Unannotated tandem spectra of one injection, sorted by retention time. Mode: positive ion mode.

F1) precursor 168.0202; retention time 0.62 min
78.0148 (31)
79.0053 (18)
91.9856 (16)
92.9930 (12)
100.0004 (100)
100.9789 (21)
101.0038 (30)
101.9972 (67)
107.0655 (15)
108.0179 (94)
108.9526 (24)
109.0110 (32)
109.8654 (8)
111.0029 (19)
118.0102 (19)
121.9823 (10)
134.9932 (15)
138.0180 (54)
138.9926 (35)
151.9996 (15)
153.9982 (13)
155.0204 (17)

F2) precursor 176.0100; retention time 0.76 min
76.9991 (14)
77.9843 (4)
86.0037 (70)
86.9939 (17)
87.9143 (4)
94.8769 (5)
95.0090 (100)
104.0149 (44)
105.0164 (4)
107.0000 (7)
116.0067 (62)
116.9953 (5)
125.0132 (9)
127.0080 (8)
134.9828 (4)
136.9596 (4)
137.0017 (4)
146.0081 (15)
171.0014 (4)

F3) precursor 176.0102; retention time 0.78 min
76.9999 (21)
77.9879 (8)
78.0102 (2)
86.0049 (48)
86.9961 (9)
87.9914 (3)
95.0099 (100)
95.1166 (4)
95.9910 (3)
96.0074 (4)
100.9831 (5)
104.0143 (33)
107.0014 (5)
115.9025 (4)
116.0076 (38)
125.0107 (7)
126.0106 (4)
133.9866 (3)
146.0075 (7)

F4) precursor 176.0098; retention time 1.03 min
76.9984 (9)
86.0033 (25)
86.9919 (6)
95.0099 (100)
96.0006 (13)
97.0109 (5)
104.0134 (20)
107.0002 (7)
107.9923 (2)
116.0068 (32)
116.9928 (4)
125.0097 (3)
134.9740 (2)
146.0061 (3)

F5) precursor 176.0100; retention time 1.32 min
76.9985 (3)
86.0046 (33)
86.9938 (8)
88.9920 (3)
95.0092 (100)
96.0041 (6)
104.0135 (20)
105.0134 (4)
116.0058 (11)
125.0129 (9)
137.0041 (3)
146.0072 (5)

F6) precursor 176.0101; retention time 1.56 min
70.8945 (2)
76.9981 (12)
85.9815 (4)
86.0046 (58)
89.9821 (4)
92.9840 (4)
95.0099 (100)
95.1017 (3)
96.0022 (23)
104.0141 (20)
106.0119 (4)
108.9945 (5)
116.0060 (55)
125.0109 (30)
137.0028 (9)
146.0103 (22)

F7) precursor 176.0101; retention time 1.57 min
76.9997 (6)
77.9872 (6)
82.9250 (3)
86.0024 (13)
86.9961 (9)
90.0017 (7)
95.0093 (100)
95.1182 (4)
95.9781 (6)
96.9964 (5)
104.0146 (37)
105.0195 (8)
116.0050 (37)
125.0164 (10)
127.0103 (3)
129.0017 (6)
146.0080 (12)

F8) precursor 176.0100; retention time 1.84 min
76.9985 (20)
77.9776 (5)
77.9977 (5)
86.0045 (49)
86.9948 (4)
87.0083 (6)
94.9809 (4)
95.0095 (100)
95.9946 (5)
96.0082 (7)
96.9874 (4)
104.0139 (43)
105.0163 (4)
106.9986 (4)
108.9960 (4)
109.9885 (4)
116.0056 (36)
116.1165 (5)
116.9962 (4)
118.9871 (4)
125.0134 (8)
146.0056 (8)

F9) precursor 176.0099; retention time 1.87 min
76.9971 (12)
77.9879 (4)
79.0191 (6)
85.9476 (4)
86.0050 (56)
86.9983 (10)
95.0086 (100)
96.0005 (24)
97.0043 (3)
104.0157 (34)
106.8517 (3)
107.0016 (14)
109.9868 (10)
116.0047 (25)
117.0062 (5)
117.9991 (4)
118.9478 (3)
118.9927 (5)
125.0125 (26)
134.0162 (5)
138.9899 (3)
146.0071 (9)

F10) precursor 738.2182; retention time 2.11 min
91.8586 (4)
121.0282 (100)
122.0321 (7)
130.0640 (5)
151.0057 (6)
169.0509 (3)
170.0597 (9)
192.0376 (4)
197.0491 (16)
207.0296 (6)
225.0387 (6)
230.0941 (5)
231.1084 (4)
287.0491 (6)
317.0569 (4)
330.0851 (4)
331.0468 (5)
345.0538 (4)
363.0714 (58)
364.0749 (12)
383.1301 (4)
509.1252 (25)

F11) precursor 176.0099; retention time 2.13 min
69.9828 (5)
72.9935 (6)
76.9997 (29)
77.9881 (5)
78.9891 (4)
86.0041 (60)
86.9950 (19)
87.9971 (6)
94.9836 (6)
95.0084 (100)
96.0029 (16)
97.0023 (5)
97.9940 (8)
102.9573 (5)
103.9545 (4)
104.0152 (58)
106.9990 (9)
116.0047 (68)
125.0085 (5)
137.0015 (15)
138.9934 (5)
146.0121 (12)

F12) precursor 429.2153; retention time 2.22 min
73.0836 (4)
82.0662 (3)
97.0291 (18)
100.0741 (5)
101.0782 (6)
108.0793 (15)
110.0974 (6)
118.0657 (4)
123.0853 (4)
126.0914 (7)
129.0556 (18)
139.0924 (4)
144.0796 (5)
145.0912 (6)
147.8650 (5)
154.0863 (100)
155.0912 (8)
156.0774 (7)
184.0734 (10)
186.1133 (28)
244.1042 (5)
303.0210 (4)

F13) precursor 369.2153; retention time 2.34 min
71.0498 (10)
95.0484 (9)
105.0715 (19)
107.0771 (9)
108.0508 (10)
129.9536 (10)
149.0952 (9)
177.0835 (9)
198.1357 (10)
212.1299 (24)
221.1747 (11)
224.1312 (25)
227.1082 (8)
236.1636 (8)
264.1570 (16)
266.1759 (13)
301.1234 (9)
309.1819 (13)
310.1621 (36)
333.2167 (8)
352.1567 (13)
369.2188 (100)

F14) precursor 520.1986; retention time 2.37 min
76.0193 (20)
121.1005 (17)
130.0532 (14)
131.0835 (16)
149.0971 (27)
153.0733 (16)
162.0215 (45)
163.0607 (12)
177.0916 (27)
181.0694 (26)
195.1036 (23)
199.0788 (17)
207.0827 (18)
213.1079 (20)
245.0825 (19)
270.1083 (13)
288.1261 (82)
328.1149 (15)
374.1293 (39)
391.1553 (100)
445.1637 (65)
520.1923 (35)

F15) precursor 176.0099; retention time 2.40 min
77.0007 (11)
79.9874 (6)
86.0050 (83)
86.9892 (10)
95.0097 (100)
95.9999 (26)
97.0016 (5)
97.9964 (4)
104.0134 (28)
116.0062 (52)
116.1526 (3)
117.0043 (5)
125.0090 (18)
137.0068 (6)
146.0075 (12)

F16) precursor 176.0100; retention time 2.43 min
76.9987 (12)
77.9889 (19)
85.9131 (8)
86.0054 (31)
86.9940 (10)
89.9467 (12)
89.9821 (5)
95.0117 (100)
96.0091 (14)
104.0136 (9)
106.9921 (30)
109.9892 (15)
116.0063 (89)
118.0277 (11)
125.0122 (42)
128.0134 (12)
129.0084 (9)
137.0001 (49)
160.0744 (9)

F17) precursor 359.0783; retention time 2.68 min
107.0867 (11)
121.0310 (10)
128.0148 (7)
167.0668 (7)
246.0606 (7)
256.0282 (7)
257.0472 (12)
273.0469 (6)
274.0443 (5)
285.0439 (8)
300.9388 (5)
302.0140 (7)
302.0423 (31)
303.0382 (3)
317.0620 (100)
318.0704 (6)
359.0744 (33)

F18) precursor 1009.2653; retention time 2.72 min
71.0498 (3)
85.0287 (7)
129.0549 (4)
302.0403 (3)
317.0664 (37)
318.0683 (5)
359.0766 (100)
360.0800 (18)
505.1364 (3)

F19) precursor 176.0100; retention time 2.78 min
76.9974 (3)
77.9878 (8)
86.0033 (33)
86.9037 (3)
86.9936 (3)
91.9780 (3)
95.0095 (100)
95.9990 (8)
97.0101 (8)
97.9979 (3)
104.0141 (23)
105.0081 (3)
106.9985 (3)
107.0889 (3)
109.9860 (10)
116.0042 (28)
118.0012 (3)
118.9943 (7)
125.0131 (7)
137.0038 (3)
146.0085 (6)
152.9893 (4)

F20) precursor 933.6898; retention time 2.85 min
81.0705 (16)
95.0831 (17)
105.0695 (18)
109.1006 (18)
119.0851 (18)
121.1021 (30)
123.1162 (18)
127.1127 (17)
133.1010 (27)
135.1180 (20)
145.1001 (31)
147.1179 (37)
153.1273 (16)
161.1327 (32)
163.1454 (17)
173.1318 (21)
203.1818 (20)
627.5518 (66)
628.5510 (46)
645.5576 (100)
646.5730 (31)
663.5719 (29)

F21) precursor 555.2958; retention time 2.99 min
71.0491 (10)
83.0517 (33)
149.0586 (11)
154.9752 (13)
175.0292 (13)
193.0034 (11)
193.0402 (22)
201.0009 (15)
219.0180 (15)
225.0456 (11)
227.1079 (15)
232.0606 (21)
245.1189 (42)
263.1207 (11)
289.1403 (100)
319.0712 (11)
343.0719 (14)
361.0835 (39)
361.1609 (23)
395.1344 (20)
417.1275 (20)
517.1818 (88)

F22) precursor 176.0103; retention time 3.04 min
72.9431 (2)
74.9752 (2)
77.0009 (8)
86.0034 (23)
86.9966 (7)
94.0078 (4)
95.0091 (100)
96.0015 (9)
99.0040 (2)
104.0151 (22)
107.0007 (3)
108.0169 (3)
108.9964 (2)
109.9880 (2)
116.0066 (7)
116.9937 (4)
125.0153 (5)
137.0040 (3)
137.1354 (3)
146.0065 (21)

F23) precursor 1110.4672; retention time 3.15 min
83.0491 (99)
97.0283 (12)
99.0431 (13)
101.0599 (18)
109.0263 (7)
127.0383 (20)
145.0501 (11)
186.0871 (7)
209.0819 (18)
227.0900 (100)
243.0862 (23)
245.1019 (94)
246.1062 (13)
263.1132 (9)
287.1112 (9)
327.1440 (37)
328.1410 (7)
344.1401 (6)
469.1692 (8)
489.1899 (31)
490.2012 (9)
505.1866 (24)

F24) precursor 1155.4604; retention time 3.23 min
83.0499 (100)
84.0521 (11)
101.0612 (31)
102.0636 (9)
109.0271 (18)
209.0828 (28)
227.0936 (57)
228.0956 (17)
235.0616 (12)
245.1055 (83)
264.0504 (10)
327.1443 (44)
409.1861 (24)
411.2311 (9)
453.1822 (19)
471.1942 (13)
489.1983 (25)
490.2006 (10)
568.2136 (10)
571.2372 (21)
599.1900 (10)
921.0380 (11)

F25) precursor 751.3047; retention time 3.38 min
81.0348 (9)
83.0494 (88)
84.0527 (6)
85.0300 (10)
97.0285 (7)
101.0596 (27)
109.0287 (20)
127.0394 (15)
145.0500 (8)
185.0827 (3)
209.0802 (16)
227.0920 (46)
228.0967 (6)
245.1032 (100)
246.1063 (7)
287.1161 (4)
327.1448 (9)
389.1438 (5)
453.1917 (6)
471.1882 (7)
489.2005 (15)
490.1994 (5)

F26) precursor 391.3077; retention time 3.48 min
79.0208 (100)
81.0681 (19)
93.0700 (31)
95.0870 (20)
107.0841 (14)
109.0666 (13)
141.1277 (15)
155.0755 (10)
155.1470 (18)
161.1359 (9)
167.1449 (16)
179.1836 (16)
188.0894 (12)
189.1653 (15)
221.2329 (10)
245.2290 (15)
263.2500 (10)
279.2275 (9)
281.2491 (10)
299.1927 (10)
353.2078 (11)
355.2852 (53)

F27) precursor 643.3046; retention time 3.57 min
124.0182 (6)
161.1145 (5)
171.1191 (6)
172.9938 (4)
191.0223 (5)
233.1332 (6)
237.1884 (7)
271.0780 (4)
282.1207 (5)
306.2729 (5)
333.0882 (4)
333.1474 (100)
333.2086 (7)
334.1516 (17)
335.2166 (17)
375.1950 (6)
380.2037 (6)
515.1429 (5)
593.1911 (4)

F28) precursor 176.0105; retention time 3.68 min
76.9989 (10)
85.9786 (9)
86.0028 (48)
87.0798 (15)
87.9959 (24)
95.0093 (100)
96.0046 (30)
104.0139 (25)
116.0050 (28)
117.9987 (14)
125.0157 (32)
134.9798 (6)
136.9475 (8)
146.0071 (8)

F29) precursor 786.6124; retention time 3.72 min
91.0369 (4)
95.0865 (11)
96.0883 (4)
99.0798 (4)
105.0698 (5)
107.0857 (5)
109.1025 (6)
133.1077 (7)
135.1158 (12)
137.1294 (5)
163.1087 (3)
163.1559 (6)
175.1526 (4)
181.1238 (5)
213.1540 (4)
241.1408 (16)
259.1557 (12)
269.1700 (4)
349.2784 (17)
367.2852 (100)
368.2886 (15)
385.2982 (19)

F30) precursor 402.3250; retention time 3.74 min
81.0688 (16)
93.0719 (22)
95.0815 (17)
99.0465 (13)
107.0875 (14)
109.0999 (20)
111.0809 (26)
119.0828 (24)
121.0688 (13)
121.1003 (29)
129.0801 (17)
135.1147 (30)
139.0742 (23)
153.0902 (25)
225.8160 (13)
241.1453 (15)
249.1827 (19)
255.1932 (18)
317.2541 (14)
349.2749 (27)
367.2840 (100)
368.2832 (25)

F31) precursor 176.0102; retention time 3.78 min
72.9885 (12)
76.9994 (8)
77.9859 (25)
78.9935 (9)
86.0035 (52)
86.9926 (31)
87.9984 (7)
95.0084 (100)
96.0095 (17)
104.0148 (33)
116.0054 (54)
124.9915 (7)
146.0077 (24)

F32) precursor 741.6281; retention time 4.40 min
83.0868 (9)
89.0584 (5)
95.0843 (5)
99.0787 (11)
139.1125 (5)
147.1180 (5)
152.1564 (5)
159.0895 (5)
171.0998 (8)
173.2073 (6)
199.1340 (10)
221.2363 (5)
241.1780 (10)
245.2314 (5)
255.1916 (5)
321.2833 (6)
335.2951 (9)
352.2849 (5)
353.3058 (100)
354.3156 (17)
492.4265 (7)
508.2514 (5)

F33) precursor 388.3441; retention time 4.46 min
81.0724 (16)
95.0497 (10)
95.0859 (21)
99.0833 (17)
107.0850 (16)
109.0993 (11)
119.0603 (10)
135.1156 (43)
143.0728 (10)
169.1211 (9)
195.1434 (9)
199.1328 (12)
227.1692 (15)
241.1769 (10)
255.1949 (36)
269.2137 (11)
283.2270 (13)
304.2700 (15)
321.2739 (18)
335.2962 (12)
353.3062 (100)
354.3126 (16)

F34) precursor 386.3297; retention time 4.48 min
81.0754 (10)
85.0675 (7)
89.0595 (10)
93.0687 (11)
95.0830 (9)
97.1025 (6)
105.0702 (8)
109.1005 (10)
113.0977 (7)
139.9198 (8)
155.1445 (7)
177.1694 (12)
191.1694 (8)
195.1779 (6)
267.2684 (6)
309.2811 (18)
319.2556 (16)
323.2950 (7)
325.3092 (34)
337.2722 (24)
338.2798 (10)
369.3018 (100)

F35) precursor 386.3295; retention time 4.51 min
73.0599 (7)
90.0639 (9)
95.0874 (15)
96.0890 (8)
109.0621 (7)
121.0599 (10)
125.1320 (7)
135.1199 (17)
136.1181 (7)
137.1290 (7)
161.1333 (14)
179.1415 (10)
191.1788 (10)
225.1907 (9)
255.0005 (9)
269.2162 (9)
309.2744 (7)
319.2647 (17)
325.3137 (45)
337.2921 (18)
369.3063 (100)
370.3039 (13)

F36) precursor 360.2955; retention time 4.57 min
79.0209 (100)
81.0162 (8)
93.0680 (8)
95.0883 (5)
97.0660 (8)
107.0834 (14)
111.0831 (7)
121.0995 (14)
125.0953 (11)
142.1217 (6)
163.1563 (7)
169.1637 (6)
170.1564 (8)
191.1832 (5)
198.1823 (9)
212.2029 (11)
226.2157 (8)
247.2442 (36)
265.2549 (14)
282.2813 (64)
282.7631 (6)
283.2842 (15)

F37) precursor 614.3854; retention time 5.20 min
105.0333 (74)
131.0004 (35)
149.0242 (61)
196.9769 (90)
198.9720 (22)
203.9990 (22)
206.9620 (23)
214.9856 (90)
247.0273 (33)
249.0422 (30)
263.0619 (46)
291.0886 (26)
301.0092 (22)
319.0184 (35)
344.9918 (42)
345.9953 (25)
346.9848 (26)
457.1169 (65)
458.1146 (23)
569.2443 (100)
570.2390 (29)
571.2373 (52)

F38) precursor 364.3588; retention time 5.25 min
72.0461 (4)
81.0189 (4)
83.0872 (4)
95.0868 (3)
97.0625 (6)
100.1041 (4)
109.1016 (6)
111.1253 (3)
125.1012 (3)
125.1340 (4)
152.9512 (4)
155.9518 (3)
156.1375 (13)
170.1382 (4)
202.9631 (3)
213.8705 (4)
223.2436 (4)
247.2438 (6)
265.2365 (6)
282.2766 (7)
300.8690 (9)
364.3581 (100)

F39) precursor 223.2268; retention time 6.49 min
79.0543 (28)
81.0682 (11)
93.0702 (25)
94.0745 (9)
95.0480 (10)
105.0439 (8)
108.0879 (22)
120.0611 (12)
122.1039 (6)
132.9561 (14)
134.1089 (7)
135.1145 (10)
148.1208 (10)
149.1329 (19)
150.1092 (8)
150.1363 (100)
154.9524 (24)
156.9612 (10)
157.1575 (12)
165.9716 (9)
223.2275 (20)

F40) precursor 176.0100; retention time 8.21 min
76.9209 (3)
76.9995 (13)
77.9871 (8)
86.0031 (50)
87.0844 (3)
93.0126 (3)
95.0085 (100)
96.0029 (4)
97.9758 (6)
102.9489 (2)
104.0142 (62)
107.0008 (6)
107.9913 (5)
109.0059 (7)
109.9891 (8)
116.0062 (25)
116.0441 (3)
117.0023 (3)
125.0112 (6)
138.9760 (2)
146.0088 (6)

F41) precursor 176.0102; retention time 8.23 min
76.9988 (19)
77.9896 (14)
78.9860 (4)
86.0038 (55)
86.9995 (12)
87.9940 (7)
95.0098 (100)
95.1271 (7)
95.9981 (13)
97.0010 (8)
102.9541 (4)
103.9055 (3)
104.0148 (21)
104.0967 (3)
107.0009 (7)
110.9821 (3)
116.0062 (11)
116.1471 (3)
117.0035 (4)
125.0089 (3)
137.0029 (10)
146.0079 (10)

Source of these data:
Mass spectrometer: Maxis II HD Bruker q-TOF
Material: (5R)-2-amino-5-(1H-indol-3-ylmethyl)-1,3-oxazol-4-one
Run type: standard
Study: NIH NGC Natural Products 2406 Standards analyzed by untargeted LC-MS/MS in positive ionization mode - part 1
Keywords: Natural Products, NIH, Standards, Spectral libraries, Pure compounds
